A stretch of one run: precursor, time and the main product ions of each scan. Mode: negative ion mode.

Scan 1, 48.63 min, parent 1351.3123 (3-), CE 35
m/z, relative abundance
1159.639, 29.17
1246.028, 28.71
1272.822, 13.29
1278.461, 19.21
1284.399, 33.81
1331.389, 14.60
1493.217, 16.24
1593.262, 41.70
1593.880, 17.49
1642.072, 100.00
1691.853, 17.64
1731.277, 17.58
1791.791, 27.34
1792.438, 24.05

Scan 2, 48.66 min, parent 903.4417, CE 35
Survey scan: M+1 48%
m/z, relative abundance
374.245, 39.16
471.264, 2.56
489.410, 14.54
527.457, 20.74
528.551, 2.98
530.366, 2.33
621.247, 2.63
694.365, 2.28
715.346, 3.14
733.438, 9.03
738.307, 12.98
841.518, 8.71
885.457, 100.00

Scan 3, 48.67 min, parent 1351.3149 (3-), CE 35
m/z, relative abundance
1159.837, 60.11
1240.367, 53.17
1246.259, 80.91
1272.558, 39.60
1278.490, 46.29
1435.840, 25.37
1593.148, 26.54
1593.819, 75.00
1642.086, 100.00
1748.963, 34.74
1783.052, 42.38
1792.157, 67.87
1869.680, 39.21
1870.480, 33.98

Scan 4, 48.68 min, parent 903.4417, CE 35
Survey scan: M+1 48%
m/z, relative abundance
374.165, 37.65
375.322, 8.78
489.355, 14.36
527.325, 16.70
528.190, 9.31
656.501, 5.81
694.448, 11.61
733.444, 12.57
734.534, 4.96
738.467, 12.65
739.315, 9.22
842.499, 5.87
885.477, 100.00
886.476, 54.74

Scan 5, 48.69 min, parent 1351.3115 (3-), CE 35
m/z, relative abundance
1160.202, 67.92
1240.010, 55.18
1240.630, 54.00
1246.331, 100.00
1246.966, 33.69
1252.375, 50.88
1278.709, 95.17
1594.115, 47.22
1642.437, 76.81
1643.414, 31.54
1691.570, 33.76
1700.788, 35.33
1792.420, 74.56
1869.729, 41.06

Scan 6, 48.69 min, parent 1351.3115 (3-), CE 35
m/z, relative abundance
1159.770, 19.09
1166.042, 18.74
1246.288, 37.11
1252.025, 23.34
1272.596, 40.21
1284.770, 16.99
1483.632, 17.53
1593.215, 18.79
1641.985, 100.00
1683.163, 17.02
1731.712, 17.75
1782.998, 31.01
1869.602, 19.21
1969.158, 71.24

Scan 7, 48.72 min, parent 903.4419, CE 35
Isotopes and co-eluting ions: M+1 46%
m/z, relative abundance
374.210, 43.97
489.340, 17.16
527.406, 22.17
528.462, 12.55
621.474, 6.00
656.474, 5.79
694.562, 10.52
733.449, 11.29
734.555, 9.48
738.356, 18.13
739.586, 5.71
842.623, 8.48
885.453, 100.00
886.478, 69.78

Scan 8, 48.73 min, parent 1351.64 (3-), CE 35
m/z, relative abundance
452.281, 32.67
1127.613, 42.38
1160.135, 46.95
1240.124, 75.88
1245.662, 57.32
1246.309, 98.49
1272.474, 53.81
1481.545, 47.85
1593.891, 62.35
1642.151, 100.00
1682.930, 37.28
1748.876, 69.73
1791.804, 83.15
1869.381, 66.16

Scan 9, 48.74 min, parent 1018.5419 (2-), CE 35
m/z, relative abundance
1874.293, 79.20
1934.188, 59.52
1943.419, 100.00
1988.055, 59.47
1993.425, 66.21
1997.825, 46.97

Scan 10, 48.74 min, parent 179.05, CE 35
m/z, relative abundance
100.949, 6.84
119.118, 9.81
121.936, 9.90
131.011, 14.94
133.143, 6.84
134.928, 100.00
137.162, 5.74
142.962, 33.30
146.878, 3.87
148.972, 10.25
161.079, 68.12

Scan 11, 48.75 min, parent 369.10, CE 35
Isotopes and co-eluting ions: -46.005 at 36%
m/z, relative abundance
323.135, 100.00
351.280, 5.83

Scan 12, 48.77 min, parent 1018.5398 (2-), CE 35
m/z, relative abundance
984.374, 100.00
1665.908, 33.81
1876.340, 12.26

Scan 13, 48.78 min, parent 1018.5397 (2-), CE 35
m/z, relative abundance
670.387, 28.93
759.609, 24.84
849.391, 20.91
996.333, 100.00
1862.711, 10.12
1924.323, 17.96
1942.077, 35.69
1949.115, 14.00
1958.951, 17.83
1959.802, 32.47
1971.245, 18.91
1976.616, 20.01
1999.725, 15.93

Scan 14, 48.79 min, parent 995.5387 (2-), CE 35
m/z, relative abundance
439.350, 26.39
683.412, 26.20
784.783, 55.32
793.780, 69.34
823.556, 28.49
832.442, 68.85
833.073, 55.81
849.201, 26.78
974.850, 100.00
975.718, 24.84
987.275, 52.20
1458.738, 31.18
1459.913, 24.37
1551.824, 36.67

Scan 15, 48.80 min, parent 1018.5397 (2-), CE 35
m/z, relative abundance
597.550, 39.31
997.207, 96.92
998.200, 33.94
1859.904, 61.08
1914.885, 100.00
1956.552, 40.58
1958.351, 67.92
1979.517, 32.13
1984.653, 44.87
1985.579, 53.71

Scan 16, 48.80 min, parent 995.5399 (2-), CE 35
m/z, relative abundance
439.534, 16.26
710.575, 22.28
784.823, 71.09
793.794, 73.63
823.699, 26.37
832.675, 98.68
849.208, 34.72
974.755, 100.00
987.194, 18.29
1208.585, 19.37
1458.846, 33.03
1551.860, 33.96
1552.958, 17.59
1569.887, 25.37

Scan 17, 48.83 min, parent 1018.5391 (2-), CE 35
m/z, relative abundance
697.287, 21.18
913.601, 9.84
974.420, 100.00
1746.643, 53.91
1821.694, 16.65
1937.871, 16.08
1956.146, 10.88
1964.073, 14.01
1969.592, 14.48
1975.635, 10.68

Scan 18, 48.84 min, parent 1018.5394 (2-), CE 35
m/z, relative abundance
730.319, 82.86
1911.199, 39.04
1967.631, 100.00
1974.083, 57.13

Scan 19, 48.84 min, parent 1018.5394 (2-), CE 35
m/z, relative abundance
821.583, 29.83
916.512, 100.00
973.489, 50.34
981.322, 52.25
1451.477, 69.97
1815.820, 22.12
1872.681, 75.98
1878.861, 31.76
1920.395, 29.05
1925.383, 37.87
1993.653, 18.31

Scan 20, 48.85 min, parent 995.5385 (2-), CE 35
m/z, relative abundance
710.508, 8.17
784.770, 24.32
793.848, 24.52
823.830, 13.98
832.791, 35.77
974.596, 19.69
975.203, 26.51
987.190, 9.06
1458.777, 8.54
1551.807, 13.87
1552.769, 11.16
1569.797, 8.72
1570.799, 8.91
1990.566, 100.00

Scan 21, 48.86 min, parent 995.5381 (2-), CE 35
m/z, relative abundance
439.490, 23.97
775.818, 19.20
784.776, 60.69
793.505, 32.74
794.129, 22.02
823.848, 21.72
832.642, 99.56
974.765, 100.00
1208.501, 19.19
1458.828, 35.89
1551.817, 29.20
1552.903, 21.00
1569.867, 26.27
1570.868, 21.98

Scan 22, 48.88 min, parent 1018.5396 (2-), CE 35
m/z, relative abundance
786.279, 100.00
998.309, 24.55
1867.457, 36.30
1902.157, 45.73
1935.251, 27.59
1939.312, 60.16
1942.345, 29.37
1958.852, 27.00
1998.743, 80.91

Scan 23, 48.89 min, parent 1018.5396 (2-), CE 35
m/z, relative abundance
597.327, 23.46
806.145, 100.00
997.068, 37.52
1718.044, 10.88
1746.589, 12.07
1838.194, 6.25
1874.089, 38.35
1903.384, 8.71
1969.612, 60.64
1971.805, 11.26

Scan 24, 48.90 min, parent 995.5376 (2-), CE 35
m/z, relative abundance
439.392, 21.80
683.483, 16.87
784.811, 65.58
785.709, 17.97
793.728, 54.25
823.834, 20.07
832.802, 92.43
849.205, 23.95
974.820, 100.00
987.255, 34.50
1458.756, 20.94
1551.833, 21.95
1552.826, 23.41
1569.817, 21.17

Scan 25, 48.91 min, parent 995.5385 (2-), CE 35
m/z, relative abundance
439.340, 18.54
683.501, 19.42
775.814, 16.93
784.653, 45.41
793.728, 64.75
823.913, 19.04
832.707, 75.44
849.320, 38.84
974.802, 100.00
987.198, 31.01
1458.875, 22.12
1551.696, 33.79
1552.868, 22.23
1569.791, 33.94

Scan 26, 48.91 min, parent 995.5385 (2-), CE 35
m/z, relative abundance
439.343, 31.18
683.376, 23.16
784.815, 61.62
785.715, 24.24
793.826, 64.45
832.729, 96.44
833.534, 30.83
849.730, 38.99
974.974, 100.00
975.766, 40.58
987.357, 62.21
1458.949, 36.79
1569.804, 29.37
1570.898, 24.95

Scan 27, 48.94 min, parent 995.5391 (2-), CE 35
m/z, relative abundance
439.401, 28.42
784.797, 50.68
785.629, 41.43
793.927, 84.52
824.340, 33.15
832.453, 50.68
833.193, 83.50
974.948, 100.00
975.718, 58.25
987.052, 27.05
987.818, 75.88
1552.778, 41.63
1570.854, 32.98
1942.946, 40.16

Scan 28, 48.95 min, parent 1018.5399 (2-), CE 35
m/z, relative abundance
878.546, 22.14
957.620, 10.68
966.984, 41.41
997.476, 100.00
999.999, 8.67
1550.404, 12.47
1853.544, 33.64
1901.647, 60.11
1903.627, 11.96
1905.355, 8.00
1949.992, 9.33
1954.132, 10.62
1974.981, 17.11
1981.260, 26.12

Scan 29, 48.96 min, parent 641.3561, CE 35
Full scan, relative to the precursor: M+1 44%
m/z, relative abundance
296.278, 16.96
300.110, 6.43
317.343, 54.49
318.113, 3.81
340.306, 100.00
414.098, 5.98
426.455, 11.94
466.474, 6.71
470.312, 10.27
487.480, 19.59
488.346, 4.96
510.378, 56.25
511.299, 5.75
584.482, 37.82

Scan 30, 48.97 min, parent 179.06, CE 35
m/z, relative abundance
58.930, 4.11
88.961, 91.85
101.094, 5.04
118.925, 40.58
124.952, 11.69
130.935, 15.37
133.981, 7.33
135.012, 77.44
137.174, 4.83
142.967, 100.00
148.916, 10.09
150.995, 26.88
161.046, 97.46

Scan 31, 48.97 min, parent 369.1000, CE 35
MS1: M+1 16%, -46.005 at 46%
m/z, relative abundance
323.176, 100.00
351.171, 8.07

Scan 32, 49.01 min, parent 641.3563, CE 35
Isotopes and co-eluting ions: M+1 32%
m/z, relative abundance
199.075, 12.72
289.108, 7.82
296.353, 31.05
300.209, 12.14
302.142, 14.23
317.361, 71.73
340.210, 100.00
466.465, 15.49
474.446, 15.80
487.501, 6.18
488.528, 6.51
510.406, 91.16
584.461, 84.33
623.963, 9.19

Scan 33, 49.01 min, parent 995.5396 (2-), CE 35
m/z, relative abundance
784.412, 42.97
785.272, 53.32
793.858, 62.65
824.059, 32.52
832.823, 67.97
849.477, 30.62
850.307, 20.43
974.897, 100.00
975.635, 43.31
987.188, 38.89
987.910, 24.18
1551.741, 21.14
1552.866, 20.89
1569.865, 26.39

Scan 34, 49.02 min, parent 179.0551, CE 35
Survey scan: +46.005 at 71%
m/z, relative abundance
70.928, 18.19
88.860, 35.21
113.086, 10.31
117.004, 9.91
118.940, 91.89
124.850, 9.23
130.945, 22.00
134.859, 67.72
143.006, 64.79
148.893, 13.88
160.905, 100.00

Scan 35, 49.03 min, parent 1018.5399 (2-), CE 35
m/z, relative abundance
384.243, 18.49
772.649, 22.62
813.895, 49.61
920.674, 100.00
1825.147, 16.02
1840.435, 8.69
1933.642, 34.13
1936.087, 18.52
1959.462, 22.97
1968.749, 8.67
1978.045, 41.99
1983.152, 20.50
1987.809, 28.66
1994.878, 33.72

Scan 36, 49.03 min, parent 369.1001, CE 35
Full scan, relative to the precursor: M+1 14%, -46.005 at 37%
m/z, relative abundance
323.187, 100.00
351.144, 10.11

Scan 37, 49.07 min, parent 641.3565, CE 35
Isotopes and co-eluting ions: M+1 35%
m/z, relative abundance
295.100, 5.57
296.315, 17.74
300.258, 11.84
312.192, 7.78
317.092, 82.76
318.293, 16.49
340.201, 100.00
383.065, 8.39
466.371, 5.52
470.437, 7.30
487.422, 27.22
510.345, 63.43
540.423, 7.29
584.429, 40.41

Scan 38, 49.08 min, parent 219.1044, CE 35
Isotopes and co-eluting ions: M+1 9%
m/z, relative abundance
201.131, 100.00
203.224, 2.28

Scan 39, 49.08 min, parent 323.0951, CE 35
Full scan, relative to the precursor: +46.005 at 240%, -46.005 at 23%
m/z, relative abundance
100.980, 30.13
142.947, 33.03
158.847, 20.63
161.014, 49.49
221.193, 17.68
233.116, 26.68
235.137, 41.72
261.260, 25.29
265.198, 18.09
275.277, 15.73
277.059, 49.73
279.062, 24.22
305.239, 100.00
307.236, 15.48

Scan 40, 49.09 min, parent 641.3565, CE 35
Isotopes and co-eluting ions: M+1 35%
m/z, relative abundance
206.085, 11.00
288.976, 27.47
300.286, 15.32
340.283, 100.00
382.012, 10.93
396.481, 11.22
415.438, 9.39
466.284, 11.22
467.229, 8.36
470.499, 24.05
488.286, 9.97
510.353, 22.57
598.234, 14.28
625.327, 10.42

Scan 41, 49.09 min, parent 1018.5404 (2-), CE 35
m/z, relative abundance
945.591, 50.83
954.090, 100.00
997.792, 65.97
1385.645, 24.55
1391.329, 19.15
1689.668, 12.94
1857.339, 15.47
1914.497, 26.68
1924.346, 47.78
1941.392, 25.49
1963.005, 16.33
1987.291, 14.97
1989.515, 38.35
1996.899, 37.50

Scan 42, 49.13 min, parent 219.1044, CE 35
m/z, relative abundance
201.052, 100.00
203.106, 2.18

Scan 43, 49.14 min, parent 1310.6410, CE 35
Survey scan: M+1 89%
m/z, relative abundance
401.235, 2.68
415.152, 2.65
514.341, 24.48
611.463, 5.55
629.418, 26.59
757.438, 3.00
1022.580, 6.40
1096.802, 2.97
1114.607, 24.39
1193.708, 8.40
1248.879, 6.41
1266.583, 2.64
1280.082, 2.51
1292.643, 100.00

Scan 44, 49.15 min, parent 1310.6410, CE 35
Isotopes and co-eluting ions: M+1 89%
m/z, relative abundance
514.345, 41.41
515.396, 10.95
611.603, 11.75
629.378, 32.03
630.389, 10.85
797.605, 5.62
1114.574, 40.89
1115.332, 17.40
1150.575, 9.73
1193.608, 13.68
1194.694, 10.50
1249.299, 7.80
1292.591, 100.00
1293.763, 89.21

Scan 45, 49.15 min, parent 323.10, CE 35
m/z, relative abundance
113.089, 32.57
130.951, 24.01
142.985, 18.19
161.050, 37.23
179.030, 29.86
191.127, 14.23
233.036, 98.05
241.039, 27.54
277.113, 55.91
278.960, 22.88
281.144, 28.59
283.206, 11.57
293.034, 14.44
305.207, 100.00

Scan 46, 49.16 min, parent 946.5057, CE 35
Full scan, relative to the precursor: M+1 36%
m/z, relative abundance
462.478, 2.55
482.458, 100.00
500.474, 2.77
576.760, 5.09
591.498, 26.95
595.423, 4.12
758.580, 2.09
771.565, 22.95
776.455, 9.76
815.083, 10.39
815.718, 7.85
884.662, 7.38
928.476, 18.65
929.304, 3.35

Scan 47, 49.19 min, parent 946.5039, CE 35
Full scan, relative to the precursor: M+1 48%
m/z, relative abundance
354.312, 3.91
482.389, 100.00
500.299, 2.24
548.663, 3.87
591.357, 24.87
595.560, 6.29
613.525, 4.82
702.659, 4.02
771.542, 29.47
776.486, 4.39
799.679, 2.51
815.482, 11.28
884.675, 2.34
928.495, 20.59

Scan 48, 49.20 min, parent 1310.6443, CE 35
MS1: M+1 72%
m/z, relative abundance
402.997, 2.35
514.387, 27.03
611.514, 3.72
629.443, 23.28
740.537, 2.50
757.461, 4.84
795.490, 2.43
923.757, 2.66
1022.428, 2.85
1114.488, 18.18
1149.828, 3.12
1193.546, 7.93
1248.713, 9.33
1292.622, 100.00

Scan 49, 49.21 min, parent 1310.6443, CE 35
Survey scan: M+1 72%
m/z, relative abundance
514.394, 28.25
532.348, 5.49
611.317, 8.06
629.417, 23.89
630.311, 7.57
1022.673, 5.48
1114.547, 41.48
1115.681, 35.77
1150.484, 7.78
1193.375, 11.44
1194.697, 7.10
1248.873, 8.71
1292.639, 90.38
1293.633, 100.00

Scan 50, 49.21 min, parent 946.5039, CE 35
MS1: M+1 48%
m/z, relative abundance
369.358, 6.12
482.379, 100.00
483.302, 36.84
591.320, 12.78
592.260, 7.28
771.644, 14.77
772.756, 7.31
776.681, 4.28
777.619, 5.27
815.426, 9.16
816.388, 9.22
822.464, 3.38
928.464, 27.91
929.566, 20.28

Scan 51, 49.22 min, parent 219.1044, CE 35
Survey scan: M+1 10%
m/z, relative abundance
201.045, 100.00

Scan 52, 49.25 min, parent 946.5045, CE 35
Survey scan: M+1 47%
m/z, relative abundance
369.066, 2.40
438.379, 2.28
482.437, 100.00
500.538, 3.67
591.321, 22.60
595.473, 8.37
689.670, 2.65
758.498, 3.55
771.485, 19.87
776.480, 8.43
815.423, 15.97
884.622, 4.32
902.620, 2.24
928.538, 23.45

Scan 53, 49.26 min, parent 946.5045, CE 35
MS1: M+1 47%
m/z, relative abundance
482.398, 100.00
483.438, 37.35
591.458, 19.12
592.486, 16.49
595.518, 3.83
689.516, 4.33
758.977, 8.10
771.414, 9.41
772.700, 6.98
776.502, 3.82
777.642, 4.61
815.420, 7.03
928.536, 20.42
929.568, 21.68

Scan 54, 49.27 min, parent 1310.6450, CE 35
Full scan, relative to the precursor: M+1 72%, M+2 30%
m/z, relative abundance
514.382, 25.10
583.485, 2.56
611.542, 14.07
629.459, 13.53
870.768, 2.38
953.621, 2.96
997.462, 2.57
1022.665, 2.51
1092.541, 2.27
1114.099, 9.64
1114.756, 14.72
1193.489, 15.69
1274.579, 2.46
1292.677, 100.00

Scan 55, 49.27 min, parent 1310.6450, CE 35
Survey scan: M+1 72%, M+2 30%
m/z, relative abundance
403.367, 4.26
514.303, 54.83
515.194, 10.49
552.280, 4.35
629.485, 10.84
630.525, 7.04
740.675, 4.47
1022.741, 4.24
1114.579, 32.03
1115.662, 15.67
1193.639, 9.25
1248.773, 8.97
1292.634, 100.00
1293.662, 86.57

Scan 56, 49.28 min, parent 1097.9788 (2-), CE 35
m/z, relative abundance
843.586, 38.21
949.191, 11.85
1045.741, 48.27
1054.142, 22.91
1054.765, 11.07
1059.021, 43.63
1067.015, 12.68
1067.640, 52.15
1073.811, 11.79
1074.614, 37.72
1076.268, 100.00
1077.068, 22.45
1083.652, 44.73
1688.790, 15.42

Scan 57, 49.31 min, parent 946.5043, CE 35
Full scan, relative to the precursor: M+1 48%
m/z, relative abundance
482.408, 100.00
483.270, 28.86
591.444, 9.36
592.434, 8.45
595.284, 4.37
596.497, 5.71
613.407, 3.87
771.571, 11.11
772.646, 14.72
776.263, 7.46
777.526, 3.45
815.384, 4.60
928.521, 16.37
929.636, 15.55

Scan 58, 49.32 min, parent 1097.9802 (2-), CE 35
m/z, relative abundance
990.799, 21.39
1005.534, 22.75
1023.829, 25.46
1046.632, 31.86
1052.458, 33.72
1054.706, 53.86
1067.199, 73.49
1074.312, 46.95
1076.642, 100.00
1080.222, 74.71
1081.310, 31.52
1083.043, 30.93
1687.871, 23.07
1898.869, 20.42

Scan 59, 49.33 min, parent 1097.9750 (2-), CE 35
m/z, relative abundance
1001.744, 5.82
1023.537, 18.02
1037.068, 17.26
1043.565, 8.97
1045.540, 11.32
1050.276, 6.48
1051.935, 9.08
1068.720, 13.57
1074.370, 14.11
1076.170, 28.32
1079.976, 26.32
1083.248, 11.22
1687.767, 9.28
1964.276, 100.00

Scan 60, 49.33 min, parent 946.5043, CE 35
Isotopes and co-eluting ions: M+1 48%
m/z, relative abundance
482.271, 100.00
483.372, 69.09
484.383, 22.02
590.426, 13.48
591.932, 65.77
592.905, 17.96
596.810, 22.46
771.376, 19.54
772.490, 23.89
773.454, 19.78
816.933, 16.78
883.787, 12.37
929.581, 56.98
930.581, 30.22

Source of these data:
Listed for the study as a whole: food metagenome, blank sample
Acquired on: LTQ-FT (Thermo Fisher Scientific)
Sample: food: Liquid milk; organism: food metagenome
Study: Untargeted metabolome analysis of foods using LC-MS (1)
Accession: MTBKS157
